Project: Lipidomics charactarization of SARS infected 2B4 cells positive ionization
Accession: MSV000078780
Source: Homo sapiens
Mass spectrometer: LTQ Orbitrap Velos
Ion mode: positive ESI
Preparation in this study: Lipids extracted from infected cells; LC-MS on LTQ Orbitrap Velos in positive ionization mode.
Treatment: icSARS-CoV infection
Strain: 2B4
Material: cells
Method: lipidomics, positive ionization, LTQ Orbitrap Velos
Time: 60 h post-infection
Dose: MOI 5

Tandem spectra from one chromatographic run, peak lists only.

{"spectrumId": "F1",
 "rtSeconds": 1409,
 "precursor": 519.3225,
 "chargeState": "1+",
 "masses": [264.2682, 291.1137, 329.1657, 333.1245, 347.1765, 351.1346, 385.2280, 389.1870, 403.2392, 407.1972, 441.2905, 463.2596, 519.3209],
 "heights": [27, 54, 31, 24, 201, 107, 35, 39, 30, 999, 36, 374, 30]}

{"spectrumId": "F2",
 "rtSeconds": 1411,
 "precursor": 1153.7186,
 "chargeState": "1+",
 "masses": [428.3276, 502.5624, 520.5956, 521.7414, 682.7015, 700.5645, 758.0143, 844.7182, 846.7468, 862.6522, 888.7365, 908.6917, 1020.6027, 1038.6055, 1117.7728, 1118.6091, 1135.7601, 1136.7351],
 "heights": [75, 82, 334, 110, 148, 87, 77, 296, 137, 234, 86, 74, 82, 171, 157, 101, 999, 185]}

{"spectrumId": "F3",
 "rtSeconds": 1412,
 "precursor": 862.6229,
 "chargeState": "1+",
 "masses": [184.0730, 202.9491, 258.2157, 264.2674, 265.2719, 341.1148, 422.0459, 453.4180, 476.6569, 530.7877, 576.2621, 666.3801, 680.1918, 724.7560, 769.3258],
 "heights": [999, 56, 71, 361, 208, 73, 64, 64, 79, 65, 75, 85, 73, 77, 67]}

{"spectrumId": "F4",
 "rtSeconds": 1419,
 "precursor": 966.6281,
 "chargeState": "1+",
 "masses": [592.3164, 763.4696, 770.6202, 819.5616, 837.5089, 857.6193, 865.6626, 875.5472, 881.6476, 893.5323, 913.6205, 922.8246, 930.6959, 931.6579, 932.5688, 942.9824, 948.7349, 949.6434],
 "heights": [48, 37, 51, 218, 999, 71, 36, 403, 64, 678, 40, 36, 42, 340, 41, 43, 242, 150]}

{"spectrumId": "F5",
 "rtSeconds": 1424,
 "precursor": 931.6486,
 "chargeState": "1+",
 "masses": [233.1240, 283.0540, 287.1039, 312.3254, 448.4778, 466.3228, 615.4805, 649.6771, 671.6095, 689.6370, 713.5620, 844.7361, 875.5511, 876.7415, 887.5766, 895.6096, 903.5461, 913.6589],
 "heights": [25, 53, 39, 79, 76, 999, 32, 25, 474, 28, 69, 24, 47, 30, 25, 55, 24, 203]}

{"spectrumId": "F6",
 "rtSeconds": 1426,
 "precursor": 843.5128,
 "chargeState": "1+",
 "masses": [95.0855, 120.9660, 121.1010, 135.1168, 176.9920, 184.0730, 185.0764, 195.0027, 283.0185, 339.2888, 361.2703, 385.2731, 407.2551, 425.2654, 441.2379, 459.2470, 487.2206, 505.2319],
 "heights": [34, 528, 34, 25, 36, 509, 39, 122, 85, 999, 110, 645, 905, 62, 47, 434, 114, 944]}

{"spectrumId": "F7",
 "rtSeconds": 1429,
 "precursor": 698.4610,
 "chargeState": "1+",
 "masses": [183.9901, 266.2374, 284.2227, 403.2546, 518.5196, 520.6349, 536.5007, 564.4999, 569.2620, 600.5667, 607.3729, 625.3733, 626.4054, 638.6213, 663.4647, 668.5638, 680.6042, 681.4813],
 "heights": [36, 54, 131, 23, 419, 60, 184, 56, 109, 66, 145, 999, 21, 44, 123, 52, 300, 565]}

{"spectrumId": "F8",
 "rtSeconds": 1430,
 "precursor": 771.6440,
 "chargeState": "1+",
 "masses": [183.9958, 313.2743, 364.3152, 408.2672, 431.2463, 432.2334, 433.2382, 459.3345, 460.2529, 461.2609, 586.5723, 599.5875, 630.5818, 637.4360, 673.5804, 735.4849, 753.5352, 754.5378],
 "heights": [141, 97, 105, 167, 220, 373, 369, 374, 437, 382, 104, 129, 154, 134, 130, 154, 999, 359]}

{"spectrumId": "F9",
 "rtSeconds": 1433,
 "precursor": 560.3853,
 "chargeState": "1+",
 "masses": [177.0125, 291.2380, 397.3766, 417.1544, 419.3158, 455.3634, 471.2751, 473.1039, 486.3261, 490.4217, 504.2955, 514.3007, 522.3502, 524.3885, 525.4398, 542.3291, 543.3629, 551.2684],
 "heights": [138, 53, 29, 81, 96, 28, 50, 54, 54, 33, 257, 50, 40, 62, 98, 999, 559, 67]}

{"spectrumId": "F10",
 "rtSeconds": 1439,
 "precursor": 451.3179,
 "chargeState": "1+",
 "masses": [233.1433, 339.1894, 351.2247, 352.2423, 368.1837, 369.1947, 381.2198, 394.2724, 395.2668, 413.3272, 414.4239, 415.3359, 416.3152, 421.3654, 423.3369, 432.4231, 433.3454, 434.3145],
 "heights": [92, 73, 619, 62, 96, 198, 477, 182, 473, 176, 78, 999, 106, 116, 137, 105, 552, 78]}

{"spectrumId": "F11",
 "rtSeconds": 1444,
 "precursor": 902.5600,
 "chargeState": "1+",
 "masses": [620.4758, 642.6608, 660.6074, 681.6345, 685.4611, 690.6301, 702.5345, 717.5508, 781.5942, 843.6359, 846.4847, 848.6422, 861.8376, 866.6095, 868.9324, 872.6864, 884.6683, 885.7054],
 "heights": [48, 160, 68, 52, 61, 63, 39, 96, 70, 110, 50, 85, 50, 224, 83, 40, 999, 217]}

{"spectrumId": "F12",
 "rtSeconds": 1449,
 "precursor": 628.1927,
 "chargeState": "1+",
 "masses": [171.0830, 203.1111, 223.0755, 269.1766, 339.2296, 340.2023, 341.2958, 342.2815, 343.2530, 355.1846, 371.0577, 445.0348, 571.4362, 572.3128, 593.3049, 609.4509, 610.4418, 611.3854],
 "heights": [36, 31, 63, 62, 57, 49, 999, 270, 38, 38, 188, 66, 38, 41, 65, 46, 143, 116]}

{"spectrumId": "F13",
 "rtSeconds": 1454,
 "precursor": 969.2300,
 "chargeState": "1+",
 "masses": [339.9876, 340.9602, 567.2640, 594.1837, 595.2130, 612.1920, 613.1975, 952.1370],
 "heights": [79, 23, 21, 380, 999, 63, 161, 131]}

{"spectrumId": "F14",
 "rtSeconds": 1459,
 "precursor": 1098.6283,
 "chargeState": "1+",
 "masses": [265.1236, 289.1071, 493.2626, 549.3083, 573.3101, 609.3924, 741.4738, 777.4879, 793.4014, 833.4499, 834.3499, 857.4492, 909.4651, 965.5215, 983.4608, 1081.6506],
 "heights": [26, 135, 31, 326, 94, 30, 46, 50, 84, 999, 22, 407, 103, 43, 96, 64]}

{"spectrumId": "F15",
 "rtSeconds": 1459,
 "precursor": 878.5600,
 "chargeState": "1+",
 "masses": [184.0707, 286.9220, 510.4030, 594.4067, 618.5434, 693.5181, 712.3343, 731.4855, 737.6271, 749.5578, 818.6402, 826.5583, 834.7160, 842.6654, 843.6278, 844.6414, 860.5954, 861.5806],
 "heights": [92, 153, 143, 126, 110, 157, 74, 106, 75, 196, 73, 82, 104, 184, 106, 245, 999, 174]}

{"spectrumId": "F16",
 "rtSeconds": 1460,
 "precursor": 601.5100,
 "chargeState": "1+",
 "masses": [203.1309, 204.1438, 269.2108, 270.1929, 271.1884, 313.2728, 314.2556, 315.2533, 344.2518, 368.2986, 601.5013],
 "heights": [39, 33, 60, 79, 34, 664, 999, 461, 27, 25, 28]}

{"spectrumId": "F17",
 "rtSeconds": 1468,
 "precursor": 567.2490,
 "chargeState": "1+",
 "masses": [211.1543, 321.9688, 550.1598],
 "heights": [215, 198, 999]}

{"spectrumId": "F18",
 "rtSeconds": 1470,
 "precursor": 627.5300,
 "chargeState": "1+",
 "masses": [171.0771, 199.1127, 201.0984, 203.1566, 204.1307, 269.2077, 270.2025, 271.2146, 313.2637, 314.2452, 339.2824, 340.2814, 341.2735, 343.2513, 344.2283, 369.3236, 370.2540, 394.2690],
 "heights": [28, 22, 24, 50, 35, 69, 70, 28, 29, 33, 707, 999, 465, 22, 25, 22, 39, 22]}

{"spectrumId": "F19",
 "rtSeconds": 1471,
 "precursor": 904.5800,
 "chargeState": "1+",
 "masses": [184.0444, 286.8842, 287.8934, 599.5715, 620.4213, 644.5677, 686.6071, 719.5952, 843.9155, 848.5999, 863.5883, 868.5654, 869.6173, 872.9663, 874.7491, 875.5291, 886.6055, 887.5967],
 "heights": [57, 362, 50, 83, 97, 109, 48, 49, 48, 87, 55, 121, 50, 46, 47, 76, 999, 379]}

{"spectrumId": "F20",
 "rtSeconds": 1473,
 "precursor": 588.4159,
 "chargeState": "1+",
 "masses": [132.0601, 132.8304, 313.2754, 341.4066, 392.3802, 425.3763, 532.4014, 544.5264, 552.4639, 553.4611, 570.4199, 571.3622, 579.7508],
 "heights": [999, 25, 28, 29, 60, 49, 98, 39, 34, 52, 182, 310, 30]}

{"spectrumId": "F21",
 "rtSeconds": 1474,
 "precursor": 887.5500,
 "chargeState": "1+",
 "masses": [339.3112, 369.1641, 370.3235, 371.2111, 625.5265, 626.5493, 627.5198, 628.1463, 851.5862, 869.6321, 887.5565],
 "heights": [21, 23, 35, 21, 207, 288, 999, 42, 31, 222, 54]}

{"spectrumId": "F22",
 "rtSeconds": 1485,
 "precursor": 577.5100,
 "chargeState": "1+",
 "masses": [135.0147, 237.1381, 238.1581, 239.1666, 240.1534, 247.2112, 263.1951, 264.2061, 265.2026, 266.1880, 267.1925, 319.2234, 320.2268, 321.2476, 341.2443, 503.4537, 521.3597, 559.3884],
 "heights": [215, 330, 218, 690, 312, 235, 293, 398, 999, 334, 217, 296, 435, 537, 295, 485, 466, 717]}

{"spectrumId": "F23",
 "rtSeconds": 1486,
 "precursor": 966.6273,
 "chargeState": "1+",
 "masses": [259.1762, 545.2515, 583.4537, 637.5261, 639.4849, 747.4926, 785.5131, 803.4846, 819.5757, 841.5631, 859.5212, 875.6180, 897.6459, 903.7812, 915.5921, 930.5984, 931.7057, 948.6656],
 "heights": [295, 69, 65, 138, 331, 176, 583, 473, 132, 999, 405, 155, 954, 68, 151, 78, 604, 105]}

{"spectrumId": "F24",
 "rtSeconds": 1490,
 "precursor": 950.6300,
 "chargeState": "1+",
 "masses": [341.3592, 417.4169, 420.3393, 475.3584, 476.2583, 689.4644, 690.6029, 708.1100, 765.5767, 807.6218, 821.4779, 889.9991, 890.7274, 914.5626, 915.6047, 932.6154, 933.7395, 934.8211],
 "heights": [69, 95, 41, 92, 62, 80, 265, 42, 77, 93, 137, 45, 110, 57, 119, 421, 999, 51]}

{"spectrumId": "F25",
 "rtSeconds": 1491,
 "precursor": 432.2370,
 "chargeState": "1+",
 "masses": [289.2734, 299.3505, 311.2682, 312.2897, 319.0401, 320.9188, 322.9004, 341.3117, 344.0919, 357.1957, 358.2734, 375.2094, 376.2614, 390.2370, 396.3622, 413.3469, 414.3366, 415.2162],
 "heights": [57, 133, 250, 61, 54, 122, 77, 123, 65, 68, 57, 120, 248, 66, 55, 225, 562, 999]}

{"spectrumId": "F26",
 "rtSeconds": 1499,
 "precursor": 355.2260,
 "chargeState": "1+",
 "masses": [99.1127, 239.1547, 255.1220, 257.2747, 266.9337, 285.2116, 295.1641, 298.1141, 299.1531, 311.2681, 313.1777, 319.1925, 326.3289, 327.2397, 336.4184, 337.2435, 338.1671, 355.2240],
 "heights": [105, 194, 110, 173, 208, 173, 97, 135, 996, 223, 130, 136, 132, 316, 103, 999, 107, 237]}

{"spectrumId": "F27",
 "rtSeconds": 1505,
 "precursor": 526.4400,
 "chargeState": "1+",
 "masses": [195.1380, 196.1414, 270.2792, 271.2825, 272.2859, 281.1749, 282.1783, 342.2275, 343.2310, 507.4240, 508.4270, 526.4376],
 "heights": [219, 147, 365, 447, 51, 53, 61, 26, 41, 720, 188, 999]}

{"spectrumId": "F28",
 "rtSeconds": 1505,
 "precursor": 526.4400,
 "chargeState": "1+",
 "masses": [195.1753, 281.2241, 282.2369, 507.5428, 508.4860],
 "heights": [29, 24, 28, 999, 147]}

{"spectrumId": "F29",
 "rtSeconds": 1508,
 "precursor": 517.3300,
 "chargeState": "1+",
 "masses": [292.0819, 347.1396, 348.1439, 349.1463, 403.2029, 404.2065, 405.2094, 460.2686, 461.2727, 517.3372],
 "heights": [23, 75, 243, 215, 98, 586, 999, 67, 275, 28]}

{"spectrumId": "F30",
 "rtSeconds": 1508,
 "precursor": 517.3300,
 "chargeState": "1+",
 "masses": [403.2269, 404.2279, 405.2303, 459.3625, 460.3151, 461.2539, 461.8751],
 "heights": [21, 71, 41, 146, 999, 646, 25]}

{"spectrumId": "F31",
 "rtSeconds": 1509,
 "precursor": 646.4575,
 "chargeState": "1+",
 "masses": [132.1054, 184.1080, 341.3997, 392.3911, 420.3433, 424.3025, 437.4480, 573.5047, 590.1808, 591.3821, 601.5638, 610.9858, 612.1125, 616.2336, 627.6480, 628.5163, 629.4694, 637.7320],
 "heights": [823, 156, 85, 75, 69, 133, 233, 112, 325, 121, 73, 286, 81, 128, 136, 999, 750, 118]}

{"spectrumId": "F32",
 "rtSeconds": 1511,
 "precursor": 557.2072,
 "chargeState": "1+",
 "masses": [183.1117, 339.9636, 538.4022, 540.1174],
 "heights": [140, 113, 22, 999]}

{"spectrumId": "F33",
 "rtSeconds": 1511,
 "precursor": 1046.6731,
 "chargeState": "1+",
 "masses": [286.3107, 302.3131, 325.3036, 340.0255, 625.5705, 673.4928, 675.5243, 682.5211, 708.7327, 744.0453, 871.7307, 897.3173, 952.6459, 1000.7589, 1002.6277, 1018.7501, 1027.2955, 1028.7151],
 "heights": [999, 700, 286, 199, 312, 190, 254, 268, 246, 315, 176, 212, 256, 255, 736, 255, 189, 867]}

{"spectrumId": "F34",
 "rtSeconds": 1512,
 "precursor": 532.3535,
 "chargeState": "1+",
 "masses": [270.2619, 291.2238, 391.4209, 410.2785, 411.3474, 417.2282, 418.2323, 420.2314, 473.4712, 474.3015, 475.2849, 476.2868, 477.2867, 486.2807, 497.4104, 513.4635, 514.3661, 515.3633],
 "heights": [30, 30, 27, 28, 29, 26, 51, 55, 28, 171, 354, 999, 41, 46, 31, 85, 186, 162]}

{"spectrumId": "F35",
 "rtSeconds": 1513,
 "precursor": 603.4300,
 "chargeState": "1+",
 "masses": [163.1610, 239.1837, 240.2019, 263.2527, 265.1813, 271.1970, 272.2598, 289.2797, 290.2827, 313.2543, 314.2558, 328.2756, 345.2804, 346.2619, 347.2491, 528.4590, 529.5339, 585.4706],
 "heights": [191, 151, 161, 140, 155, 204, 117, 209, 199, 117, 163, 118, 609, 999, 379, 132, 142, 153]}

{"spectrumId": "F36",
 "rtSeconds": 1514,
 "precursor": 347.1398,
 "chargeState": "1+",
 "masses": [197.0359, 215.0465, 291.0778, 347.1401],
 "heights": [192, 48, 999, 411]}

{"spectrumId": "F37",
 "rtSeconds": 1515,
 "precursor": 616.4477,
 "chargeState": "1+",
 "masses": [298.3350, 327.3470, 328.2723, 329.3234, 332.3743, 341.3739, 392.3678, 453.4854, 481.3370, 515.2517, 560.3438, 573.3829, 580.7063, 581.4581, 597.8041, 598.4438, 599.4193, 607.6885],
 "heights": [141, 322, 541, 500, 133, 156, 150, 176, 158, 340, 290, 123, 207, 334, 233, 951, 665, 999]}

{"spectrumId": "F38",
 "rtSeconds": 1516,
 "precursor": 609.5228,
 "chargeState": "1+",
 "masses": [141.1244, 155.1692, 169.1625, 183.0520, 225.1811, 263.2194, 281.2050, 293.1674, 311.1555, 339.9608, 355.0367, 367.3062, 369.2413, 553.3195, 573.3736, 574.3139, 591.4406, 592.3559],
 "heights": [102, 135, 159, 92, 380, 242, 999, 194, 108, 114, 240, 117, 230, 262, 165, 87, 353, 199]}

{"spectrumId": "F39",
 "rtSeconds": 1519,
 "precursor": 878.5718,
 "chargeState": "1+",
 "masses": [183.9636, 510.4891, 568.3668, 594.5392, 601.9108, 603.5977, 612.3491, 618.5945, 712.4553, 735.5200, 736.6327, 749.0646, 800.6767, 804.6375, 834.7082, 842.5568, 860.6926, 861.6053],
 "heights": [293, 143, 813, 113, 97, 177, 97, 110, 137, 109, 120, 88, 103, 114, 179, 226, 999, 373]}

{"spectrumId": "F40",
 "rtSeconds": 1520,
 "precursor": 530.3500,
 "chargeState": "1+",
 "masses": [122.0712, 123.0744, 211.0517, 267.1146, 268.1176, 270.2783, 271.2816, 288.2916, 300.9090, 361.1567, 362.1585, 409.2961, 417.2182, 418.2213, 456.2750, 473.2820, 474.2844, 530.3475],
 "heights": [700, 153, 176, 108, 122, 139, 80, 40, 72, 77, 125, 182, 420, 999, 79, 194, 729, 163]}

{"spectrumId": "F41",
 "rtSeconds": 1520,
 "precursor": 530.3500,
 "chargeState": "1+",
 "masses": [122.0077, 267.0516, 270.2487, 271.2759, 389.2935, 408.3217, 409.3239, 417.2341, 418.2257, 456.2907, 473.3144, 474.3207, 475.2940, 511.4225, 512.3940, 513.3496],
 "heights": [43, 24, 53, 21, 55, 99, 114, 46, 41, 31, 790, 999, 61, 51, 138, 764]}

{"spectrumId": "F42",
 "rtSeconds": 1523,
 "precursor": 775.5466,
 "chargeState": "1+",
 "masses": [150.1400, 165.1109, 184.0731, 195.1378, 268.2986, 277.9827, 281.1723, 286.3110, 339.2889, 747.4445],
 "heights": [79, 59, 999, 285, 173, 62, 140, 114, 417, 68]}

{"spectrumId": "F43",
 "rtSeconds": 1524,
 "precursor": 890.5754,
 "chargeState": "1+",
 "masses": [283.0677, 505.2946, 548.5925, 566.4976, 609.5625, 629.6309, 630.6008, 631.5452, 649.6628, 705.5054, 743.5241, 761.4152, 834.6112, 844.6267, 854.6565, 855.5999, 872.6750, 873.6511],
 "heights": [42, 59, 177, 41, 148, 85, 223, 141, 40, 119, 39, 111, 98, 39, 74, 90, 999, 66]}

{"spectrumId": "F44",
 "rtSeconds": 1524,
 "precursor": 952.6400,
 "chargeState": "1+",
 "masses": [693.4695, 710.4400, 711.3809, 748.7227, 749.4821, 765.5613, 766.4429, 767.4175, 804.6315, 805.5353, 822.4828, 823.5250, 843.6381, 861.6234, 879.5455, 899.7023, 917.6678, 934.6067],
 "heights": [73, 83, 268, 109, 111, 54, 345, 809, 129, 384, 435, 999, 69, 146, 172, 195, 251, 97]}

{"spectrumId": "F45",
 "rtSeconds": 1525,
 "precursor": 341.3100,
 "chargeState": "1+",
 "masses": [81.0983, 83.0990, 85.1163, 95.0720, 97.0886, 109.0738, 111.0818, 123.0822, 135.0370, 137.0696, 151.0796, 248.2006, 249.2013, 265.2297, 266.2160, 267.2184, 285.2124, 323.2269],
 "heights": [185, 106, 64, 224, 225, 191, 126, 178, 69, 106, 62, 181, 142, 82, 379, 486, 999, 85]}

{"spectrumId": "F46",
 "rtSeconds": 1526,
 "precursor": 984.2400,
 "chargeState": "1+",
 "masses": [339.9658, 341.0625, 341.9605, 580.1602, 582.3121, 608.2332, 609.2805, 610.2240, 626.3355, 627.3192, 628.1829, 967.2576],
 "heights": [62, 22, 44, 21, 35, 579, 295, 999, 105, 48, 160, 150]}

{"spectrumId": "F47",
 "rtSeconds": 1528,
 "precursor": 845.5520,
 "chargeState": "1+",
 "masses": [98.9370, 159.0374, 184.0730, 185.0778, 189.1659, 209.0290, 269.2260, 273.3060, 283.0204, 283.1363, 287.2363, 396.1966, 585.5185, 599.7523, 793.4546],
 "heights": [46, 45, 999, 105, 64, 46, 176, 50, 128, 44, 97, 49, 95, 50, 49]}

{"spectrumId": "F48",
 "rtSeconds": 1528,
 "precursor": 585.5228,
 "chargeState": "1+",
 "masses": [157.0096, 171.0538, 185.0864, 187.1184, 203.1086, 213.1577, 225.1724, 263.2692, 269.1648, 271.2012, 281.1847, 287.1864, 297.1318, 298.1443, 299.2447, 353.2730, 529.3253, 567.3857],
 "heights": [78, 82, 77, 67, 291, 68, 108, 67, 999, 138, 278, 220, 164, 199, 172, 114, 88, 98]}

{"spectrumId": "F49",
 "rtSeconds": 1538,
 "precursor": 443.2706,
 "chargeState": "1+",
 "masses": [275.0830, 298.3104, 331.1459, 386.1966, 387.2083, 443.2700],
 "heights": [105, 78, 586, 38, 999, 617]}

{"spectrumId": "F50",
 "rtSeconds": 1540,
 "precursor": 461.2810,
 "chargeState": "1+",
 "masses": [331.1592, 387.2041, 405.2017, 405.8627, 443.2572],
 "heights": [29, 253, 999, 43, 204]}

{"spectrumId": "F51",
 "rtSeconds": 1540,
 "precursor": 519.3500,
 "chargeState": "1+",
 "masses": [331.1455, 332.1489, 333.1513, 387.2076, 388.2109, 389.2140, 405.2174, 406.2211, 407.2242, 419.2335, 443.2705, 444.2732, 445.2765, 461.2820, 462.2841, 463.2876, 501.3394, 519.3516],
 "heights": [118, 197, 130, 285, 999, 837, 99, 343, 294, 25, 92, 481, 642, 45, 391, 523, 41, 221]}

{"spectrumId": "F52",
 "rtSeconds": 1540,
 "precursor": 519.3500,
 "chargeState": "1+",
 "masses": [388.2634, 406.2623, 443.3291, 444.3286, 445.3298, 461.4106, 462.3209, 463.2377, 500.3516, 501.3648],
 "heights": [28, 45, 23, 134, 35, 161, 999, 257, 77, 21]}

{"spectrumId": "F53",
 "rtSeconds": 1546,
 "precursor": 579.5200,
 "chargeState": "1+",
 "masses": [135.0354, 137.0564, 151.0752, 239.1855, 240.1770, 241.1637, 247.1923, 248.1917, 265.2171, 266.2020, 267.2212, 321.2453, 322.2579, 323.2397, 504.4921, 505.4994, 523.4035, 561.4362],
 "heights": [90, 75, 95, 486, 495, 143, 191, 229, 758, 999, 338, 226, 306, 142, 156, 197, 113, 106]}

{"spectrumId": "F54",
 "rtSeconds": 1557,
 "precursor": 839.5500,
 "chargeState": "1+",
 "masses": [184.0363, 573.3497, 574.3540, 577.5921, 578.5795, 579.5912, 626.5214, 653.6851, 654.6173, 698.6266, 706.4572, 724.3929, 803.7287, 804.6547, 820.6327, 821.6639, 822.5361, 839.5595],
 "heights": [168, 168, 352, 97, 190, 250, 220, 83, 999, 53, 124, 57, 70, 79, 130, 559, 921, 96]}

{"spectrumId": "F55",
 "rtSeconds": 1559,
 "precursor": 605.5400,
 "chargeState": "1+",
 "masses": [135.0483, 136.0511, 149.0811, 151.1061, 163.1067, 165.1222, 247.1997, 248.2101, 265.2257, 266.2143, 267.1994, 321.2526, 322.2587, 323.2891, 530.5145, 531.5330, 548.5206, 549.4698],
 "heights": [109, 51, 74, 58, 49, 54, 209, 202, 962, 999, 232, 227, 310, 96, 238, 157, 57, 58]}

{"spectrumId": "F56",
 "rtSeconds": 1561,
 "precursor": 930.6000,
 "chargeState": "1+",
 "masses": [523.3984, 539.5275, 544.3349, 577.7573, 671.5621, 674.4564, 734.8301, 789.8040, 830.7894, 874.5170, 875.8871, 884.8293, 886.6928, 894.7135, 895.8124, 912.7382, 913.6727, 921.8680],
 "heights": [56, 55, 68, 219, 59, 80, 63, 56, 53, 217, 65, 85, 81, 96, 68, 999, 149, 113]}

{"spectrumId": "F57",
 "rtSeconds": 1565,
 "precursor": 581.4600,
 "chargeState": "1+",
 "masses": [141.0543, 237.1120, 270.2789, 271.2822, 281.1379, 337.2005, 338.2040, 371.0462, 562.4464, 563.4501, 581.4604],
 "heights": [14, 27, 562, 361, 20, 32, 24, 40, 15, 60, 999]}

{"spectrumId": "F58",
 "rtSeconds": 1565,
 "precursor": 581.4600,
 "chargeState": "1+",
 "masses": [270.2426, 271.2371, 337.2161, 338.1557, 371.0141, 525.3119, 562.4676, 563.4490, 564.3258],
 "heights": [999, 732, 57, 53, 196, 156, 100, 416, 41]}

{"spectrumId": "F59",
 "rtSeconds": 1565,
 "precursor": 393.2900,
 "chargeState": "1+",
 "masses": [71.0946, 114.0964, 148.9594, 149.9659, 151.0249, 167.0424, 168.0476, 169.1025, 262.2003, 263.1933, 279.1843, 280.1211, 281.1145, 331.2795, 337.1876, 349.1588, 365.3832, 375.2410],
 "heights": [73, 169, 498, 573, 290, 95, 163, 103, 169, 180, 90, 565, 919, 69, 999, 289, 69, 291]}

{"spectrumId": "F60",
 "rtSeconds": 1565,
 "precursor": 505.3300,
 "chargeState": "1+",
 "masses": [155.0672, 291.1143, 292.1176, 293.1191, 337.1429, 347.1780, 348.1799, 349.1829, 387.2356, 392.2058, 393.2093, 404.2402, 405.2443, 433.2859, 443.2967, 448.2677, 449.2733, 469.2604],
 "heights": [87, 113, 194, 96, 81, 186, 656, 792, 106, 532, 958, 69, 160, 100, 194, 90, 279, 999]}
